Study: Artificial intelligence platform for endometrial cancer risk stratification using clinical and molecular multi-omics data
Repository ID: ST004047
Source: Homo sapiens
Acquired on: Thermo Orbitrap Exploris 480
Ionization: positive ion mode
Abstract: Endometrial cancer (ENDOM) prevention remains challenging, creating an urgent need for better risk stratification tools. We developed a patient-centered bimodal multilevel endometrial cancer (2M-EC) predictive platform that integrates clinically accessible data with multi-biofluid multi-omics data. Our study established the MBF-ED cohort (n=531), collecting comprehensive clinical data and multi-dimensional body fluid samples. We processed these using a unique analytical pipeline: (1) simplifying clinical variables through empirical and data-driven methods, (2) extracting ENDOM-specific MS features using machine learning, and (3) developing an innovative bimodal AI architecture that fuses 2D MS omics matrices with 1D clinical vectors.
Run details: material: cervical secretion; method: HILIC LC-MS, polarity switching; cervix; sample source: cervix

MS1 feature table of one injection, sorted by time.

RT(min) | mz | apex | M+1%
3.97 | 767.476 | 3.4e5 | -
3.97 | 658.412 | 3.4e5 | 85
3.98 | 523.001 | 4.5e5 | 60
3.99 | 771.823 | 2.6e6 | 108
3.99 | 786.498 | 2.6e6 | 105
3.99 | 775.485 | 2.5e6 | 79
3.99 | 606.369 | 1.7e6 | 56
3.99 | 1148.718 | 1.5e6 | 116
3.99 | 512.335 | 1.4e6 | 31
3.99 | 135.003 | 9.3e5 | -
3.99 | 1192.744 | 8.9e5 | 90
3.99 | 378.192 | 8.4e5 | 23
3.99 | 572.370 | 5.3e5 | -
3.99 | 583.878 | 4.3e5 | -
3.99 | 1194.248 | 4.0e5 | -
3.99 | 263.111 | 3.9e5 | -
3.99 | 160.108 | 3.8e5 | -
3.99 | 343.102 | 3.4e5 | -
3.99 | 213.165 | 3.3e5 | -
4.00 | 628.382 | 1.8e6 | 60
4.00 | 283.127 | 1.2e6 | 15
4.00 | 1170.731 | 1.0e6 | 134
4.00 | 583.627 | 7.8e5 | -
4.00 | 107.049 | 7.8e5 | -
4.00 | 597.856 | 6.3e5 | 58
4.00 | 327.128 | 3.8e5 | -
4.00 | 492.402 | 3.4e5 | -
4.00 | 680.425 | 3.2e5 | 75
4.00 | 187.048 | 3.1e5 | -
4.01 | 263.197 | 2.3e6 | 14
4.01 | 192.160 | 2.3e6 | 11
4.01 | 303.074 | 1.1e6 | -
4.01 | 203.049 | 8.2e5 | -
4.01 | 132.102 | 4.5e5 | -
4.01 | 128.071 | 4.2e5 | -
4.01 | 299.101 | 3.9e5 | -
4.01 | 537.677 | 3.2e5 | 107
4.02 | 287.101 | 3.1e6 | 15
4.02 | 265.119 | 2.2e6 | 14
4.02 | 797.498 | 2.0e6 | 87
4.02 | 451.328 | 8.1e5 | 24
4.02 | 130.050 | 7.6e5 | -
4.02 | 583.376 | 6.9e5 | -
4.03 | 819.511 | 1.9e6 | 83
4.03 | 619.870 | 5.7e5 | 66
4.03 | 238.105 | 3.3e5 | -
4.04 | 801.174 | 2.2e6 | 123
4.04 | 261.127 | 1.7e6 | 15
4.04 | 816.852 | 1.1e6 | -
4.04 | 129.102 | 1.0e6 | -
4.04 | 594.634 | 6.5e5 | -
4.04 | 594.383 | 6.2e5 | 78
4.04 | 817.187 | 4.9e5 | -
4.04 | 302.197 | 3.8e5 | -
4.05 | 650.395 | 1.8e6 | 63
4.05 | 335.128 | 3.8e5 | -
4.05 | 141.139 | 3.3e5 | -
4.05 | 316.212 | 3.2e5 | -
4.07 | 281.150 | 3.7e6 | 14
4.07 | 616.647 | 1.3e6 | -
4.07 | 134.027 | 1.0e6 | -
4.07 | 605.640 | 9.9e5 | -
4.07 | 88.022 | 9.5e5 | -
4.07 | 605.389 | 7.9e5 | 80
4.07 | 381.236 | 7.0e5 | -
4.07 | 467.244 | 5.7e5 | -
4.07 | 552.353 | 5.4e5 | 80
4.07 | 137.065 | 3.5e5 | -
4.07 | 180.102 | 3.5e5 | -
4.07 | 606.142 | 3.2e5 | -
4.07 | 283.109 | 3.1e5 | -
4.08 | 190.013 | 3.3e6 | 5
4.08 | 815.849 | 2.6e6 | 111
4.08 | 121.065 | 2.4e6 | -
4.08 | 341.244 | 1.4e6 | 20
4.08 | 627.403 | 1.3e6 | 95
4.08 | 616.396 | 1.2e6 | 78
4.08 | 330.228 | 8.3e5 | -
4.08 | 567.028 | 6.6e5 | -
4.08 | 837.501 | 5.3e5 | 86
4.08 | 332.218 | 5.1e5 | -
4.08 | 641.883 | 5.0e5 | -
4.08 | 617.148 | 4.8e5 | -
4.08 | 822.826 | 4.3e5 | 109
4.08 | 397.210 | 4.1e5 | -
4.08 | 660.862 | 3.8e5 | -
4.08 | 284.186 | 3.8e5 | -
4.08 | 567.696 | 3.4e5 | -
4.09 | 830.525 | 2.5e6 | 130
4.09 | 672.408 | 1.9e6 | 62
4.09 | 841.524 | 1.6e6 | 82
4.09 | 254.137 | 1.4e6 | -
4.09 | 852.513 | 5.6e5 | -
4.09 | 322.272 | 5.5e5 | -
4.09 | 846.538 | 5.4e5 | -
4.09 | 165.066 | 5.2e5 | -
4.09 | 682.875 | 3.7e5 | 69
4.09 | 663.895 | 3.5e5 | 89
4.09 | 270.111 | 3.4e5 | -
4.10 | 638.660 | 1.7e6 | -
4.10 | 627.653 | 1.6e6 | -
4.10 | 638.409 | 1.3e6 | 84
4.10 | 628.155 | 5.5e5 | -
4.10 | 852.845 | 3.8e5 | -
4.10 | 74.060 | 3.4e5 | -
4.10 | 354.200 | 3.4e5 | -
4.10 | 194.115 | 3.4e5 | -
4.10 | 232.155 | 3.3e5 | -
4.10 | 345.144 | 3.1e5 | -
4.11 | 267.134 | 2.7e6 | 15
4.11 | 332.243 | 2.5e6 | 22
4.11 | 863.537 | 1.7e6 | 74
4.11 | 581.703 | 8.7e5 | 76
4.11 | 272.186 | 8.6e5 | -
4.11 | 192.087 | 6.4e5 | -
4.11 | 867.186 | 5.2e5 | -
4.11 | 840.520 | 3.1e5 | -
4.12 | 831.862 | 5.2e5 | -
4.12 | 85.065 | 4.7e5 | -
4.12 | 685.908 | 4.6e5 | 44
4.12 | 85.029 | 3.7e5 | -
4.12 | 874.002 | 3.5e5 | 100
4.13 | 859.875 | 2.5e6 | 125
4.13 | 845.200 | 2.5e6 | 133
4.13 | 649.666 | 2.0e6 | 42
4.13 | 649.416 | 1.6e6 | 92
4.13 | 885.550 | 1.5e6 | 83
4.13 | 596.379 | 9.5e5 | 70
4.13 | 191.049 | 8.9e5 | -
4.13 | 639.161 | 7.2e5 | -
4.13 | 852.176 | 4.5e5 | 60
4.14 | 874.551 | 2.3e6 | 154
4.14 | 219.170 | 2.1e6 | 15
4.14 | 660.673 | 1.6e6 | 50
4.14 | 716.434 | 1.5e6 | 62
4.14 | 890.564 | 5.7e5 | -
4.14 | 867.521 | 5.0e5 | 82
4.14 | 881.527 | 4.3e5 | 155
4.14 | 866.852 | 4.2e5 | -
4.15 | 694.421 | 1.5e6 | 76
4.15 | 146.027 | 1.4e6 | -
4.15 | 320.117 | 1.1e6 | -
4.15 | 100.022 | 4.2e5 | -
4.15 | 861.213 | 4.2e5 | -
4.15 | 160.133 | 3.4e5 | -
4.17 | 889.226 | 2.0e6 | 146
4.17 | 660.422 | 1.4e6 | 107
4.17 | 907.564 | 1.1e6 | 79
4.17 | 611.054 | 8.6e5 | 92
4.18 | 671.679 | 1.8e6 | 45
4.18 | 671.429 | 1.4e6 | 97
4.18 | 87.092 | 8.3e5 | -
4.18 | 695.426 | 5.4e5 | -
4.18 | 910.878 | 5.1e5 | 111
4.18 | 896.202 | 4.0e5 | 137
4.18 | 704.888 | 3.8e5 | -
4.18 | 869.869 | 3.1e5 | -
4.18 | 549.756 | 3.1e5 | -
4.19 | 903.902 | 2.0e6 | 135
4.19 | 682.686 | 1.7e6 | 45
4.19 | 682.435 | 1.5e6 | 96
4.19 | 158.129 | 1.2e6 | -
4.19 | 929.577 | 1.0e6 | 89
4.19 | 252.171 | 9.6e5 | -
4.19 | 738.447 | 8.9e5 | 75
4.19 | 187.144 | 4.1e5 | -
4.19 | 611.723 | 3.9e5 | -
4.19 | 349.144 | 3.3e5 | -
4.20 | 693.692 | 2.0e6 | 45
4.20 | 641.073 | 5.7e5 | -
4.20 | 142.086 | 4.2e5 | -
4.20 | 549.555 | 3.8e5 | -
4.20 | 926.557 | 3.4e5 | -
4.21 | 120.102 | 1.9e6 | -
4.21 | 625.729 | 8.7e5 | 89
4.21 | 258.170 | 6.2e5 | -
4.21 | 558.561 | 5.5e5 | -
4.21 | 354.180 | 4.0e5 | -
4.21 | 98.060 | 3.7e5 | -
4.22 | 144.066 | 3.1e6 | -
4.22 | 223.108 | 2.0e6 | 13
4.22 | 918.578 | 1.7e6 | 146
4.22 | 640.405 | 8.6e5 | 123
4.22 | 705.200 | 7.3e5 | -
4.22 | 567.567 | 5.2e5 | -
4.22 | 683.438 | 3.3e5 | -
4.23 | 120.081 | 2.0e6 | 12
4.23 | 704.699 | 1.9e6 | -
4.23 | 339.289 | 1.4e6 | -
4.23 | 704.448 | 1.3e6 | 113
4.23 | 693.442 | 1.3e6 | 102
4.23 | 951.590 | 7.7e5 | 101
4.23 | 973.603 | 6.9e5 | 92
4.23 | 402.285 | 6.7e5 | -
4.23 | 567.364 | 6.4e5 | -
4.23 | 401.287 | 4.4e5 | -
4.23 | 940.229 | 3.9e5 | 187
4.23 | 567.165 | 3.2e5 | -
4.23 | 558.761 | 3.2e5 | -
4.24 | 948.262 | 2.0e6 | 25
4.24 | 715.705 | 1.8e6 | -
4.24 | 933.252 | 1.8e6 | 132
4.24 | 760.460 | 8.0e5 | -
4.24 | 782.473 | 6.5e5 | -
4.24 | 166.086 | 5.7e5 | -
4.24 | 954.904 | 5.1e5 | 104
4.24 | 925.554 | 4.3e5 | 121
4.24 | 567.767 | 4.1e5 | -
4.24 | 558.360 | 3.4e5 | -
4.25 | 948.597 | 1.5e6 | 18
4.25 | 237.124 | 1.3e6 | 14
4.25 | 158.154 | 9.3e5 | -
4.25 | 370.112 | 4.4e5 | -
4.25 | 694.465 | 3.1e5 | -
4.27 | 203.139 | 1.9e6 | 12
4.27 | 253.118 | 9.5e5 | -
4.27 | 576.171 | 6.5e5 | -
4.27 | 144.138 | 4.5e5 | -
4.27 | 969.580 | 4.4e5 | 124
4.27 | 417.271 | 4.3e5 | -
4.28 | 86.097 | 1.7e6 | -
4.28 | 947.928 | 1.7e6 | 68
4.28 | 306.102 | 1.6e6 | -
4.28 | 285.121 | 1.4e6 | 18
4.28 | 715.455 | 1.2e6 | 113
4.28 | 102.091 | 1.2e6 | -
4.28 | 716.207 | 8.6e5 | -
4.28 | 655.080 | 8.4e5 | 93
4.28 | 584.977 | 7.9e5 | -
4.28 | 995.617 | 7.6e5 | 86
4.28 | 264.108 | 7.3e5 | -
4.28 | 585.177 | 5.6e5 | -
4.28 | 576.372 | 5.0e5 | -
4.28 | 593.581 | 4.9e5 | -
4.28 | 760.963 | 4.8e5 | 62
4.28 | 340.293 | 3.2e5 | -
4.29 | 726.712 | 2.0e6 | 45
4.29 | 737.719 | 1.9e6 | 46
4.29 | 332.243 | 1.3e6 | 18
4.29 | 977.279 | 1.3e6 | 144
4.29 | 726.461 | 1.3e6 | 123
4.29 | 962.605 | 1.2e6 | 175
4.29 | 737.467 | 1.2e6 | 111
4.29 | 669.755 | 7.4e5 | 156
4.29 | 593.982 | 6.3e5 | -
4.29 | 307.104 | 6.2e5 | -
4.29 | 367.280 | 6.0e5 | -
4.29 | 1017.629 | 5.5e5 | 100
4.29 | 542.277 | 5.5e5 | -
4.29 | 584.776 | 5.0e5 | -
4.29 | 998.931 | 4.6e5 | 145
4.29 | 301.095 | 4.6e5 | -
4.29 | 435.272 | 4.6e5 | -
4.29 | 305.107 | 4.0e5 | -
4.29 | 590.375 | 3.9e5 | -
4.29 | 575.970 | 3.6e5 | -
4.30 | 991.954 | 1.3e6 | 123
4.30 | 593.782 | 7.0e5 | -
4.30 | 611.191 | 5.3e5 | -
4.30 | 602.386 | 5.2e5 | -
4.30 | 984.256 | 4.6e5 | 110
4.30 | 306.145 | 4.3e5 | -
4.30 | 602.988 | 4.1e5 | -
4.30 | 593.380 | 3.9e5 | -
4.30 | 782.977 | 3.8e5 | -
4.30 | 354.138 | 3.7e5 | -
4.31 | 526.315 | 1.6e6 | 25
4.31 | 748.725 | 1.6e6 | 50
4.31 | 748.474 | 1.2e6 | 133
4.31 | 759.481 | 1.0e6 | -
4.31 | 280.155 | 9.6e5 | -
4.31 | 684.431 | 8.9e5 | 106
4.31 | 321.202 | 8.6e5 | -
4.31 | 666.434 | 7.8e5 | 43
4.31 | 548.297 | 7.2e5 | -
4.31 | 266.137 | 6.7e5 | -
4.31 | 125.082 | 5.6e5 | -
4.31 | 1014.274 | 3.8e5 | -
4.31 | 753.957 | 3.5e5 | -
4.31 | 1061.655 | 3.4e5 | -
4.31 | 570.281 | 3.3e5 | -
4.32 | 546.281 | 1.1e6 | 26
4.32 | 178.144 | 1.0e6 | -
4.32 | 602.587 | 9.8e5 | -
4.32 | 602.788 | 6.5e5 | -
4.32 | 1039.643 | 4.9e5 | 87
4.32 | 504.322 | 3.9e5 | -
4.33 | 524.298 | 3.0e6 | 29
4.33 | 343.184 | 1.4e6 | -
4.33 | 1006.631 | 1.0e6 | 137
4.33 | 568.263 | 4.1e5 | -
4.33 | 506.288 | 3.7e5 | -
4.33 | 764.964 | 3.4e5 | -
4.33 | 141.113 | 3.1e5 | -
4.34 | 84.081 | 4.0e6 | -
4.34 | 759.731 | 1.6e6 | 50
4.34 | 770.738 | 1.5e6 | 55
4.34 | 759.982 | 1.3e6 | -
4.34 | 1021.306 | 9.0e5 | 161
4.34 | 130.097 | 8.6e5 | -
4.34 | 699.106 | 8.5e5 | 93
4.34 | 620.398 | 7.6e5 | -
4.34 | 478.197 | 5.1e5 | -
4.34 | 619.997 | 5.0e5 | -
4.34 | 611.794 | 4.0e5 | -
4.34 | 1062.157 | 3.8e5 | 87
4.34 | 272.186 | 3.8e5 | -
4.34 | 775.970 | 3.7e5 | -
4.34 | 787.228 | 3.4e5 | -
4.34 | 1013.608 | 3.4e5 | 124
4.34 | 246.109 | 3.3e5 | -
4.34 | 500.179 | 3.1e5 | -
4.35 | 185.165 | 3.3e6 | 11
4.35 | 781.745 | 1.6e6 | -
4.35 | 1036.316 | 1.1e6 | -
4.35 | 781.494 | 9.9e5 | 147
4.35 | 713.782 | 7.7e5 | 107
4.35 | 728.457 | 7.3e5 | 100
4.35 | 522.283 | 6.7e5 | 24
4.35 | 327.228 | 5.1e5 | -
4.35 | 620.599 | 4.9e5 | -
4.35 | 698.367 | 4.6e5 | -
4.35 | 682.394 | 4.6e5 | -
4.35 | 306.243 | 4.1e5 | -
4.35 | 330.227 | 3.6e5 | -
4.37 | 319.165 | 2.1e6 | 16
4.37 | 128.082 | 1.1e6 | -
4.37 | 1036.650 | 9.5e5 | -
4.37 | 629.003 | 7.9e5 | -
4.37 | 620.197 | 6.9e5 | -
4.37 | 638.009 | 6.4e5 | -
4.37 | 628.802 | 4.8e5 | -
4.37 | 611.593 | 4.7e5 | -
4.37 | 793.505 | 4.1e5 | -
4.37 | 1042.957 | 3.4e5 | 99
4.38 | 770.487 | 1.1e6 | 135
4.38 | 743.133 | 7.9e5 | 93
4.38 | 782.246 | 6.8e5 | -
4.38 | 634.401 | 4.4e5 | -
4.38 | 562.108 | 3.6e5 | -
4.38 | 1022.644 | 3.5e5 | -
4.39 | 792.751 | 1.4e6 | 56
4.39 | 637.808 | 8.9e5 | -
4.39 | 1035.981 | 7.3e5 | 80
4.39 | 647.015 | 5.9e5 | -
4.39 | 1066.335 | 5.3e5 | -
4.39 | 1083.668 | 3.1e5 | 103
4.40 | 803.758 | 1.6e6 | 53
4.40 | 341.305 | 8.5e5 | 25
4.40 | 1050.659 | 7.1e5 | 129
4.40 | 251.137 | 6.6e5 | -
4.40 | 629.404 | 5.9e5 | -
4.40 | 646.412 | 4.9e5 | -
4.40 | 623.317 | 4.7e5 | -
4.40 | 652.416 | 4.1e5 | -
4.40 | 573.115 | 3.4e5 | -
4.40 | 549.354 | 3.4e5 | -
4.41 | 583.324 | 8.4e5 | 33
4.41 | 772.483 | 8.1e5 | 72
4.41 | 803.508 | 8.0e5 | 142
4.41 | 629.203 | 5.9e5 | -
4.41 | 637.608 | 4.9e5 | -
4.41 | 638.209 | 4.6e5 | -
4.41 | 273.119 | 4.0e5 | -
4.41 | 328.223 | 3.9e5 | -
4.41 | 276.135 | 3.6e5 | -
4.41 | 584.122 | 3.6e5 | -
4.41 | 647.215 | 3.3e5 | -
4.42 | 814.764 | 1.2e6 | 60
4.42 | 792.501 | 9.7e5 | 129
4.42 | 655.619 | 7.6e5 | -
4.42 | 646.613 | 7.3e5 | -
4.42 | 757.808 | 7.2e5 | 92
4.42 | 646.814 | 6.8e5 | -
4.42 | 655.218 | 5.7e5 | -
4.42 | 1080.009 | 4.9e5 | 134
4.42 | 1094.688 | 3.9e5 | -
4.42 | 1037.319 | 3.4e5 | -
4.43 | 825.520 | 7.9e5 | 139
4.43 | 814.514 | 7.8e5 | 157
4.43 | 1095.352 | 7.1e5 | -
4.43 | 664.425 | 6.5e5 | -
4.43 | 1109.693 | 6.1e5 | 136
4.43 | 664.023 | 5.9e5 | -
4.43 | 638.406 | 5.6e5 | -
4.43 | 1065.333 | 4.9e5 | 157
4.43 | 128.107 | 3.1e5 | -
4.44 | 304.212 | 3.4e6 | 16
4.44 | 85.029 | 1.8e6 | -
4.44 | 196.095 | 1.6e6 | -
4.44 | 825.771 | 1.3e6 | 84
4.44 | 836.777 | 1.2e6 | 68
4.44 | 187.097 | 1.0e6 | -
4.44 | 253.119 | 8.4e5 | -
4.44 | 268.152 | 6.3e5 | -
4.44 | 787.159 | 6.1e5 | 116
4.44 | 199.181 | 5.6e5 | -
4.44 | 664.625 | 5.3e5 | -
4.44 | 673.431 | 5.2e5 | -
4.44 | 1081.010 | 4.7e5 | -
